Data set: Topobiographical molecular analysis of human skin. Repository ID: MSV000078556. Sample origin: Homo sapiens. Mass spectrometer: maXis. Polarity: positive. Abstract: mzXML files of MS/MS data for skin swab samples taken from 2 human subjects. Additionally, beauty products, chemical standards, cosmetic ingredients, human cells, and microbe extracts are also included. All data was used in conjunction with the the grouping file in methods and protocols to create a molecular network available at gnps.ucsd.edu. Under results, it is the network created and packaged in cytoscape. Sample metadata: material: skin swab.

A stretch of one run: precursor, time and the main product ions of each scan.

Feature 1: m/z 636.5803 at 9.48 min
110.0638 <866>
115.0732 <633>
215.1503 <666>
231.2071 <633>
249.2019 <699>
251.1862 <800>
272.1999 <633>
273.1826 <866>
298.8842 <866>
301.2226 <966>
303.0923 <699>
310.3134 <666>
337.0948 <933>
349.2495 <666>
365.1371 <999>
407.3695 <800>
457.3110 <800>
464.8973 <666>

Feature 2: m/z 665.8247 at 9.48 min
115.1122 <93>
117.0898 <76>
173.1542 <247>
233.1718 <135>
269.7202 <130>
656.4929 <94>
657.8173 <77>
658.1508 <128>
658.4813 <154>
659.4767 <65>
661.8362 <96>
662.1733 <154>
662.5054 <240>
662.8381 <148>
663.4901 <926>
663.5858 <98>
663.8241 <999>
664.1580 <464>

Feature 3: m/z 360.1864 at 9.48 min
105.0336 <256>
107.9659 <118>
146.0981 <69>
151.0977 <51>
163.0752 <999>
164.0835 <64>
165.0804 <64>
216.9241 <64>
221.1109 <53>
243.1721 <56>
357.4037 <69>

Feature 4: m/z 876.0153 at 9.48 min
99.0808 <510>
115.0771 <393>
117.0902 <436>
175.1322 <999>
186.1230 <521>
233.1725 <755>
291.2123 <585>
367.2651 <436>
407.3002 <457>
447.2943 <489>
525.3480 <383>
563.3713 <446>
621.4193 <616>
670.4549 <351>
679.4604 <372>
737.5006 <521>
738.4933 <500>
795.5421 <425>

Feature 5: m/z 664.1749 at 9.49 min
115.1108 <164>
117.0897 <232>
173.1528 <253>
231.1940 <127>
233.1748 <212>
327.7599 <101>
656.1623 <294>
656.4963 <291>
656.8301 <290>
657.5026 <113>
657.8152 <241>
658.1450 <143>
658.4840 <118>
658.8145 <117>
661.5736 <101>
661.8370 <999>
662.1729 <966>
662.5082 <790>

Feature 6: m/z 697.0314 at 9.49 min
115.1111 <84>
117.0917 <141>
173.1523 <148>
175.1299 <87>
231.1890 <75>
292.2987 <71>
310.3101 <116>
350.2647 <71>
387.2682 <87>
563.3718 <82>
679.4527 <78>
685.0203 <112>
687.4969 <94>
693.5303 <728>
694.0335 <999>
694.5339 <673>
694.6328 <80>
695.0308 <306>

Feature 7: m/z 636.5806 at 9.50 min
123.1173 <488>
151.0074 <488>
229.1381 <534>
243.1754 <488>
266.2824 <465>
272.1935 <557>
283.2603 <767>
284.2572 <465>
285.2683 <999>
301.0399 <441>
310.3171 <627>
317.2054 <465>
347.9134 <465>
427.3024 <581>
512.8060 <511>
546.6355 <465>
617.5656 <534>
633.4271 <674>

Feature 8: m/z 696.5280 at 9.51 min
115.1136 <74>
116.1130 <86>
117.0932 <160>
173.1544 <214>
231.1902 <112>
269.7160 <98>
309.2776 <62>
318.3003 <164>
327.7621 <64>
679.6823 <70>
685.0298 <86>
685.5225 <98>
686.0164 <70>
693.5320 <999>
693.7527 <84>
694.0331 <969>
694.2507 <78>
694.5347 <606>

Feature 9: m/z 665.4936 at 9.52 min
115.1109 <85>
117.0902 <124>
173.1534 <151>
175.1321 <65>
233.1743 <96>
656.4923 <113>
656.8281 <86>
658.1510 <64>
658.4811 <125>
661.8381 <169>
662.1712 <378>
662.5051 <318>
662.8399 <169>
663.1818 <96>
663.4905 <999>
663.5863 <83>
663.7246 <64>
663.8231 <819>

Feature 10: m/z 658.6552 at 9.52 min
115.1117 <213>
117.0896 <600>
173.1530 <553>
175.1324 <469>
231.1936 <286>
233.1738 <999>
243.1742 <205>
269.7181 <783>
283.2590 <581>
289.2353 <399>
291.2206 <202>
298.7386 <320>
299.2385 <225>
309.2809 <275>
311.2935 <233>
327.7600 <356>
405.3205 <216>
472.8617 <230>

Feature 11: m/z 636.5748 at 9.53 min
104.9906 <536>
117.0868 <658>
133.0998 <512>
183.2088 <463>
215.1475 <463>
243.1676 <609>
247.2037 <560>
269.7154 <999>
273.1915 <512>
284.2601 <780>
285.2691 <950>
291.2144 <560>
299.7202 <487>
311.2844 <487>
339.0189 <585>
423.3292 <512>
566.9005 <487>
633.5269 <731>

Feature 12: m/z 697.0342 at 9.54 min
115.1110 <252>
173.1526 <211>
231.1953 <115>
233.1722 <148>
283.2818 <148>
289.2326 <141>
309.2741 <174>
310.3051 <152>
676.6489 <111>
678.6769 <185>
685.0263 <189>
685.5069 <322>
686.0173 <115>
686.5163 <144>
693.5299 <884>
694.0320 <999>
694.5337 <658>
695.0289 <333>

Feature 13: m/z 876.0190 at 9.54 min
108.0860 <552>
115.0743 <517>
117.0911 <999>
137.1068 <377>
157.1046 <316>
175.1331 <806>
186.1231 <552>
233.1766 <727>
447.2971 <429>
496.3185 <350>
563.3587 <377>
584.3895 <394>
622.4177 <307>
679.4603 <377>
737.5023 <386>
795.5444 <403>
870.3077 <359>
871.2993 <377>

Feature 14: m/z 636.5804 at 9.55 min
177.1113 <655>
193.1378 <758>
204.1547 <723>
258.2909 <793>
284.2624 <999>
299.9473 <861>
333.1726 <793>
335.2916 <689>
347.2757 <689>
370.7756 <758>
422.3480 <655>
470.1721 <655>
544.3832 <689>
633.6370 <482>

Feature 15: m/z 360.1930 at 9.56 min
105.0351 <343>
107.0355 <77>
107.9678 <63>
158.9640 <49>
163.0751 <999>
164.0798 <154>
221.1110 <74>
223.1199 <70>
250.8997 <77>

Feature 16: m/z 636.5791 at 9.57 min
141.1118 <727>
185.1300 <697>
187.1480 <666>
195.8078 <878>
201.1886 <605>
243.9449 <575>
272.3051 <727>
285.2721 <605>
301.2194 <666>
325.3122 <636>
337.0963 <605>
381.3356 <727>
403.8783 <727>
406.3313 <697>
407.2937 <636>
455.2263 <727>
471.8293 <848>
634.4056 <999>

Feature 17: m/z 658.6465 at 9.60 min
115.1116 <391>
117.0904 <644>
173.1527 <980>
175.1321 <620>
231.1939 <999>
233.1749 <956>
243.1773 <498>
261.2027 <309>
269.7202 <770>
283.2616 <568>
291.2167 <324>
298.7394 <849>
311.2921 <358>
312.2931 <354>
327.7572 <522>
347.2776 <339>
356.7816 <293>
598.4597 <269>

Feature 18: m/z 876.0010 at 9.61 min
115.0726 <411>
117.0901 <999>
137.1038 <420>
175.1315 <764>
176.1382 <344>
195.1474 <563>
233.1719 <982>
331.2450 <369>
349.2566 <386>
389.2481 <395>
447.2937 <529>
621.4189 <378>
737.5052 <554>
795.5463 <521>
796.5530 <344>
869.9788 <378>
872.6490 <369>
873.1116 <420>

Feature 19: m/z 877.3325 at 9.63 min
115.0722 <235>
117.0904 <330>
166.1244 <203>
175.1317 <386>
186.1267 <203>
233.1732 <358>
291.2176 <159>
349.2478 <155>
409.2647 <163>
640.4266 <139>
641.9300 <139>
670.4488 <127>
679.4567 <163>
729.0137 <131>
737.5019 <203>
795.5530 <263>
875.3191 <613>
875.6551 <999>

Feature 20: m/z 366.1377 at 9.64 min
151.0929 <139>
243.0932 <67>
323.1319 <99>
329.1711 <116>
364.1444 <85>
366.1395 <999>

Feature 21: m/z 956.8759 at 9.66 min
153.1280 <156>
185.1433 <145>
323.2469 <151>
339.2881 <480>
603.5311 <999>
604.5408 <251>
605.5514 <162>
661.5436 <279>
885.7907 <463>
905.8164 <251>
921.8092 <447>
922.8193 <234>
923.8181 <195>
939.8236 <435>
940.8178 <296>
941.8300 <301>
954.7260 <363>
955.2138 <234>

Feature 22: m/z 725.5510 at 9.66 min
115.1126 <114>
173.1518 <268>
175.1325 <125>
233.1761 <202>
269.7151 <191>
289.2315 <147>
307.2566 <118>
310.3030 <110>
398.2720 <99>
704.6740 <103>
716.5193 <143>
721.3304 <136>
722.0484 <107>
722.3207 <235>
722.5463 <999>
722.8638 <103>
723.0510 <613>
723.5533 <393>

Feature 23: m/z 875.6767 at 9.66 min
108.0850 <566>
115.0744 <380>
117.0901 <849>
157.1200 <407>
166.1294 <442>
175.1352 <407>
177.1140 <354>
204.1632 <292>
215.1670 <265>
233.1737 <999>
291.2188 <433>
349.2644 <336>
438.7996 <345>
465.3488 <433>
505.3291 <354>
621.4229 <318>
795.5432 <292>
873.6758 <318>

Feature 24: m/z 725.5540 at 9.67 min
115.1116 <171>
117.0922 <111>
173.1543 <248>
175.1321 <94>
231.1957 <88>
233.1722 <188>
269.7148 <91>
293.2875 <80>
296.2332 <80>
459.6822 <85>
721.8586 <114>
722.3174 <102>
722.5500 <640>
723.0535 <999>
723.1696 <122>
723.3323 <174>
723.5515 <498>
724.0519 <142>

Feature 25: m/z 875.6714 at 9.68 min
99.0788 <510>
108.0861 <640>
115.0722 <919>
117.0912 <999>
137.1031 <500>
186.1228 <789>
215.1525 <380>
224.1731 <470>
233.1722 <750>
291.2126 <849>
389.2549 <429>
409.2698 <500>
496.3229 <390>
506.3378 <400>
563.3637 <529>
679.4609 <480>
795.5364 <450>
853.5875 <489>

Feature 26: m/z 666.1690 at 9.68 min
115.1119 <75>
117.0899 <83>
173.1537 <154>
175.1321 <84>
233.1741 <105>
656.8369 <87>
657.8159 <102>
658.1458 <184>
658.4819 <108>
662.1733 <123>
662.5082 <255>
662.8434 <103>
663.1744 <93>
663.4899 <659>
663.5872 <76>
663.8231 <999>
664.1603 <645>
664.4930 <501>

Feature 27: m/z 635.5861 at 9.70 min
115.1138 <460>
138.1026 <263>
255.2357 <263>
256.2412 <276>
262.1973 <342>
283.2624 <999>
284.2696 <972>
285.2701 <618>
286.2768 <276>
297.2847 <263>
299.9645 <276>
301.2296 <355>
310.3089 <394>
339.2897 <302>
376.1121 <263>
615.6121 <289>
632.6014 <434>
633.5268 <263>

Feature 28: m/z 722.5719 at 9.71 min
115.1103 <586>
117.0906 <758>
173.1540 <827>
177.0867 <379>
231.1954 <620>
243.1713 <517>
308.2915 <379>
356.7727 <586>
555.4233 <379>
704.6906 <436>
714.0343 <769>
715.0683 <586>
718.5228 <413>
719.8819 <999>
720.2105 <735>
720.5482 <873>
720.8849 <448>
721.0450 <402>

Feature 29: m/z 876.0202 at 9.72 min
99.0809 <388>
115.0742 <517>
117.0908 <844>
137.1077 <301>
157.1236 <353>
175.1332 <999>
195.1476 <353>
233.1713 <784>
234.1750 <362>
291.2142 <396>
331.2343 <336>
380.2414 <336>
496.3300 <508>
525.8533 <370>
621.4111 <388>
737.5019 <370>
795.5469 <379>
872.6431 <310>

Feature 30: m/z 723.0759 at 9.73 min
115.1116 <287>
117.0901 <325>
173.1522 <649>
175.1286 <356>
231.1961 <256>
309.2251 <293>
371.2657 <187>
619.7558 <181>
704.6968 <343>
714.0380 <412>
714.5448 <418>
717.0190 <219>
719.8707 <761>
720.2087 <318>
720.5416 <500>
721.3202 <999>
721.4662 <187>
721.5550 <549>

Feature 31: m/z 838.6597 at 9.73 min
115.1109 <544>
117.0905 <771>
173.1512 <999>
231.1980 <329>
233.1739 <519>
291.2210 <303>
409.2657 <341>
422.2947 <392>
667.1129 <303>
681.6360 <303>
775.4106 <316>
782.9137 <316>
830.6606 <316>
834.6695 <354>
835.1733 <392>
835.6631 <329>
836.5776 <582>
837.1335 <379>

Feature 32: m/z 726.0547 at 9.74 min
115.1091 <218>
117.0898 <159>
173.1546 <311>
231.1948 <109>
233.1715 <93>
269.7159 <146>
291.2176 <103>
429.2784 <106>
437.6548 <103>
714.0392 <122>
714.5496 <169>
715.0302 <112>
717.0096 <152>
722.3221 <248>
722.5510 <883>
723.0541 <999>
723.5504 <817>
724.0515 <443>

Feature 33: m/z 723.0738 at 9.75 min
115.1106 <231>
117.0907 <144>
173.1529 <631>
175.1308 <119>
214.1525 <108>
231.1931 <227>
233.1754 <260>
601.4264 <112>
688.8695 <105>
714.0332 <105>
714.5345 <231>
715.0445 <245>
719.8813 <299>
720.2135 <206>
720.5479 <343>
720.8799 <130>
721.3153 <999>
721.5258 <318>

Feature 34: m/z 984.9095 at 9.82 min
97.0609 <280>
115.1115 <670>
117.0911 <304>
139.1092 <268>
165.1648 <268>
173.1531 <426>
175.1341 <414>
231.1946 <999>
243.1754 <536>
269.7238 <524>
299.2386 <268>
301.2298 <341>
327.7573 <268>
603.5439 <414>
604.5340 <280>
852.6016 <280>
939.8337 <426>
976.2195 <280>

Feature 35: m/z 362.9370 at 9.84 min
105.0339 <517>
149.0541 <258>
158.9655 <348>
163.0759 <999>
164.0754 <483>
170.9192 <236>
221.1195 <225>
226.9440 <270>
243.1005 <213>
277.1155 <213>
319.3080 <213>
361.1472 <247>
